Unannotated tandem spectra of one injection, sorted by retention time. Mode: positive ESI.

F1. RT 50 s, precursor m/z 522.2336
449.1480	100
393.0857	36
522.2360	24
505.2105	10
460.1746	9
337.0244	8
437.1964	8
260.9927	3
279.1582	2

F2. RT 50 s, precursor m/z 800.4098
415.2114	100
369.1819	54
800.4139	35
432.2388	30
386.2082	30
313.1175	10
119.0860	8
281.1378	5
135.0810	2
397.2040	2

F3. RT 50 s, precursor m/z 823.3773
437.1938	100
823.3786	71
409.1718	27
438.1971	3
408.1869	2
439.2003	2

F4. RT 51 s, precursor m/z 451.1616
451.1670	100
395.1020	28
331.1326	25
434.1806	17
387.1912	12
433.1579	10
377.0883	8
119.0855	5
175.0162	5
410.1758	4
165.0331	2
275.0677	2
120.0907	2
231.0736	2
321.0259	2
135.0225	2
147.0226	2
173.0792	2
434.2130	1
391.1874	1
339.0531	1
313.1254	1
409.1688	1
181.0265	1
434.2473	1
192.1121	1
321.0414	1

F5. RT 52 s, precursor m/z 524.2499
451.1643	100
524.2552	28
395.1014	16
331.1313	10
507.2262	8
433.1535	7
387.1932	7
377.0907	4

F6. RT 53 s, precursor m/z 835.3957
421.2161	100
437.1933	68
420.1894	5
419.1798	3
421.1646	3

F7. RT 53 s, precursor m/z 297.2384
150.0270	100
149.0229	92
280.1616	47
206.0896	24
297.2397	16
205.0857	11
279.2305	10
121.0306	5
256.9625	3
243.2134	3
122.0347	3
109.1039	2

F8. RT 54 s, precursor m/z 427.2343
427.2350	100
59.0629	19
410.3238	7
283.1706	2
356.2668	1
119.0848	1
133.0655	1
307.1865	1
133.0917	1
269.1528	1
344.9839	1
178.1151	1
301.1325	1

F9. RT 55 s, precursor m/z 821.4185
437.1936	100
407.1832	74
453.1701	4

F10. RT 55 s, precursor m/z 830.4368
415.2140	100
399.1997	60
416.2292	53
830.4384	47
432.2381	41
398.2076	13
414.2284	11
119.0859	10
397.1971	10
281.1382	5
263.1245	4
343.1316	4
295.1121	4
417.2265	4
433.2469	3
399.2652	3
415.2944	2
135.0820	2
343.1201	2
439.1923	2
434.2544	2
265.1417	2

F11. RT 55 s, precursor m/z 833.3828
419.1823	100
833.3884	44
437.1958	30
773.4058	3

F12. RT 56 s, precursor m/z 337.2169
59.0631	100
337.2151	97
133.0647	9
279.0921	5
277.1503	4
187.1125	4
159.1163	2
319.2642	2
256.9624	2

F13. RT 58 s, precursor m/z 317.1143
282.2510	100
317.1156	71
300.2614	45
257.1899	14
264.2383	9
256.9653	8
246.2290	6
281.2479	5
254.2599	3
148.1198	2
95.0879	2

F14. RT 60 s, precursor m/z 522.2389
449.1495	100
522.2464	40
505.2220	36
393.0860	32
337.0234	8
105.0693	5
260.9908	4
265.1067	4
385.1636	3
466.1729	3

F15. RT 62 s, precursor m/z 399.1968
399.1951	100
343.1297	70
119.0862	42
287.0701	13
85.0306	12
317.1127	10
227.0512	9
235.1475	6
321.2104	6
279.1227	6
338.9667	5
283.1097	5
175.0585	5
342.0444	5
133.0617	4
382.3810	4
133.0991	4
227.0389	4
339.1766	4
199.0729	4
317.2054	4
340.2589	4
86.0321	3
135.0769	3
263.1196	3
157.1030	3
144.1026	3
265.1362	3

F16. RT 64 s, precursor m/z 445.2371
445.2366	100
59.0619	12
428.2093	11
428.2271	10
120.0862	4
301.1355	3
119.0871	2
400.2050	2
386.2411	2
385.2321	2
396.1776	1
401.1868	1

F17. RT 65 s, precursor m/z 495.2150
495.2162	100
184.0722	96
477.3167	32
185.0764	27
104.1077	11
312.2617	7
125.0018	5
435.1782	4
437.2089	4
437.1846	3
418.2328	3
105.1087	3
86.0962	3
435.1340	3

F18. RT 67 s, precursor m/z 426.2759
426.2794	100
88.1138	42
373.2821	27
355.2580	20
188.1150	8
344.2215	8
409.2003	8
409.3195	8
159.1178	8
409.1688	6
408.2529	6
133.0656	6
160.1206	6
352.1071	6
275.1173	5
409.2824	5
213.1718	4
283.1617	4
59.0646	3
409.2317	3
391.2825	3
373.2177	3
85.0335	3
319.2401	3
265.1453	2
145.1092	2
144.0943	2
86.0386	1

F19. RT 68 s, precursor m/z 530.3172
184.0744	100
520.3427	61
373.2430	39
512.3139	35
327.2025	30
281.2365	30
104.1067	29
86.0938	27
88.1149	25
59.0629	22
513.4135	20
471.2763	19
470.2505	19
74.0982	15
512.2900	15
472.3601	14
471.2350	14
457.2950	14
401.1419	13
389.2819	13
299.2539	12
494.3293	10
116.1144	10
115.0830	10
337.2869	8
135.0948	8
494.3135	5

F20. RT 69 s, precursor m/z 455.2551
455.2507	100
59.0625	34
397.1967	1
119.0841	1

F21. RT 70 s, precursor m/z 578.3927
520.3398	100
184.0729	38
578.3909	19
502.3284	4

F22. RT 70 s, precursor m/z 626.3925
568.3394	100
626.3941	14
184.0725	14
550.3273	7

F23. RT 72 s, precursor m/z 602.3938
544.3406	100
184.0736	17
602.3948	15
526.3309	6

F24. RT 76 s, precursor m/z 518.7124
184.0721	100
421.3510	28
104.1086	23
415.2122	22
438.3774	21
516.2927	14
501.2798	14
494.3272	14
500.3408	13
495.3336	12
459.2545	11
502.3377	11
119.0832	9
258.1151	9
437.1903	9
124.9969	9
500.2962	8
185.0801	7
415.2301	6
455.2010	6
427.2183	6
501.3120	5
483.3619	5
459.2344	5

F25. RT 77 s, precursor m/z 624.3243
542.3207	100
624.3224	85
483.2487	37
461.2018	22
503.1844	22
564.3030	10
564.2374	9
104.1065	3
594.2886	2

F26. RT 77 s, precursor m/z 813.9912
542.3228	100
566.3182	60
483.2466	21
543.3255	12
507.2471	12
544.3400	11
520.3378	9
567.3245	5
545.3416	4
520.3595	4
104.1097	3
184.0726	2
623.4336	2

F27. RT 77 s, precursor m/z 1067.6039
542.3228	100
566.3162	25
483.2483	6
520.3450	5
521.3470	5
590.3216	5
1063.6787	4
544.3420	3
545.3401	2
507.2496	2

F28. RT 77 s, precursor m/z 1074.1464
1074.1439	100
1061.6508	32
542.3253	27
1062.6561	25
1063.6735	17
520.3411	12
566.3228	11
543.3251	8
1039.6516	6
544.3347	5
1039.6930	4
521.3354	3
567.3267	3
483.2458	3
568.3392	3
1062.5995	2
507.2429	2
623.4354	2
184.0714	2
534.3634	2
521.3600	1
520.3697	1
104.1079	1
566.3525	1
549.2811	1
544.3599	1
815.0074	1
823.4871	1

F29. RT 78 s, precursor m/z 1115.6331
590.3188	100
1087.6995	7
569.3418	7
542.3226	6
568.3355	5
531.2572	4
1084.5942	3
570.3374	3
546.3398	2
1110.6718	2
1061.6833	2
531.2344	2
1087.6620	2

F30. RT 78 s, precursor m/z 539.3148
539.3118	100
502.3269	10
455.1896	7
104.1074	6
319.1940	4
337.2747	3
240.0957	2
509.7890	2
502.2555	2
499.2107	2
184.0672	1
162.9451	1
443.1895	1
399.1637	1
520.3198	1
443.2620	1
520.3464	1
320.1986	1
537.6179	1
203.0467	1
261.1108	1

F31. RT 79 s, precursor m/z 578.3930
520.3398	100
184.0730	15
578.3940	14
502.3290	8
104.1074	2

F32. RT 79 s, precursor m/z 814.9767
542.3182	100
566.3223	58
814.9889	47
520.3401	44
544.3391	41
590.3228	27
543.3276	26
568.3344	19
567.3283	16
483.2465	13
507.2489	8
521.3460	8
184.0738	7
531.2519	5
591.3206	5
484.2575	5
104.1061	4
508.2426	3
545.3459	3
526.3257	2

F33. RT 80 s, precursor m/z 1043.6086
542.3209	100
566.3222	24
520.3444	5
521.3454	4
522.3545	4
483.2478	4
523.3488	4
1039.6694	4

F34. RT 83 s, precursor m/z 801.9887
542.3204	100
801.9814	35
483.2483	19
520.3405	19
543.3259	11
544.3417	6
566.3224	4
104.1082	3
484.2537	2
518.3218	2

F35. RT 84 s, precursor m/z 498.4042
184.0736	100
185.0760	47
186.0764	32
327.2021	18
481.3745	12
480.3322	9
124.9993	4
133.0861	4
86.0982	3
89.0589	2

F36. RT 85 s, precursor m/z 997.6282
520.3403	100
997.6252	72
496.3399	21
184.0735	2
502.3318	2

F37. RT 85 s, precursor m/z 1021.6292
520.3400	100
1021.6270	74
544.3391	12
496.3393	6
502.3317	2

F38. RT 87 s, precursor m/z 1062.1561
542.3211	100
543.3246	57
1062.1451	51
483.2471	25
484.2571	10
518.3198	8
566.3219	8
1037.6682	8
520.3373	6
567.3181	5
1038.6628	5
1039.6827	3
544.3379	3
507.2529	3
104.1077	3
519.3306	2

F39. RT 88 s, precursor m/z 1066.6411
520.3411	100
542.3193	16
547.3560	14
521.3366	14
546.3550	13
543.3240	9
518.3146	6
184.0719	5
519.3323	5
518.3349	4
566.3289	4
496.3384	4

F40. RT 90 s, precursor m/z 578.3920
520.3405	100
578.3946	17
518.3220	11
184.0732	9
502.3297	6
459.2479	2

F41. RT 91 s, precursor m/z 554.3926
496.3402	100
184.0734	20
554.3940	15
478.3306	9
104.1077	3

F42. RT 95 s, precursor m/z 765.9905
518.3232	100
765.9889	22
459.2475	21
519.3241	12
460.2497	3
104.1074	2

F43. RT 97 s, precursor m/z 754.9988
518.3229	100
496.3410	73
459.2462	19
754.9941	13
519.3245	10
497.3436	7
184.0729	5
478.3300	5
104.1067	3

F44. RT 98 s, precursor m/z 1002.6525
991.6752	100
1002.6613	96
496.3407	23
992.6782	21
518.3199	14
497.3427	3

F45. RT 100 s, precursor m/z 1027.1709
1027.1663	100
1013.6506	64
1014.6615	46
518.3206	43
519.3265	15
544.3402	11
1015.6625	8
545.3369	5
459.2507	5
991.6766	4
496.3416	3

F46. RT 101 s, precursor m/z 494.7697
436.1713	100
478.2284	92
184.0764	75
478.3215	66
229.0058	65
463.7621	61
464.2688	56
435.1772	43
435.1617	37
88.1135	34
449.1946	30
477.3610	28
125.0040	20
477.2215	17
375.1752	16
104.1078	15
431.1995	15
431.1791	13
477.1991	9
477.2423	9
463.7517	9
165.0257	8
473.2593	5
345.1617	4
313.2877	4
295.2050	4

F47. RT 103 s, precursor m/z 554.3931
496.3411	100
554.3951	15
184.0737	12
478.3308	9
104.1078	3

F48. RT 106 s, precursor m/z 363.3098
281.1811	100
195.1250	85
328.2557	39
133.0844	27
89.0573	27
310.2374	20
346.0007	17
203.0913	13
149.0230	12
115.1224	10
177.1129	9
322.9908	8
346.2113	4
285.1912	4

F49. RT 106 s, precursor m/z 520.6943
184.0732	100
502.3291	32
461.2574	21
104.1075	20
518.3187	7
496.3452	6
503.2470	5
460.2562	4
504.2470	4
337.2765	4
124.9991	4
485.2726	4
518.6980	3
166.0615	3
459.2588	3
185.0709	3
86.0986	3
497.3342	2

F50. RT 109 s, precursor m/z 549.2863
549.2881	100
184.0739	50
185.0763	11
59.0634	9
435.1572	4
531.3739	4
504.3455	3
531.3508	3
505.3454	3
104.1062	2
519.2456	2
532.2566	2
366.2973	1
532.2045	1
124.9981	1
547.5352	1

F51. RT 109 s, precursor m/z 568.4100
510.3571	100
184.0739	33
568.4141	14
509.2603	7
492.3445	4

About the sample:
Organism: Mus musculus
Treatment: high-fat diet
Time: 16 weeks of age
Material: plasma
Strain: C57BL/6
Dataset: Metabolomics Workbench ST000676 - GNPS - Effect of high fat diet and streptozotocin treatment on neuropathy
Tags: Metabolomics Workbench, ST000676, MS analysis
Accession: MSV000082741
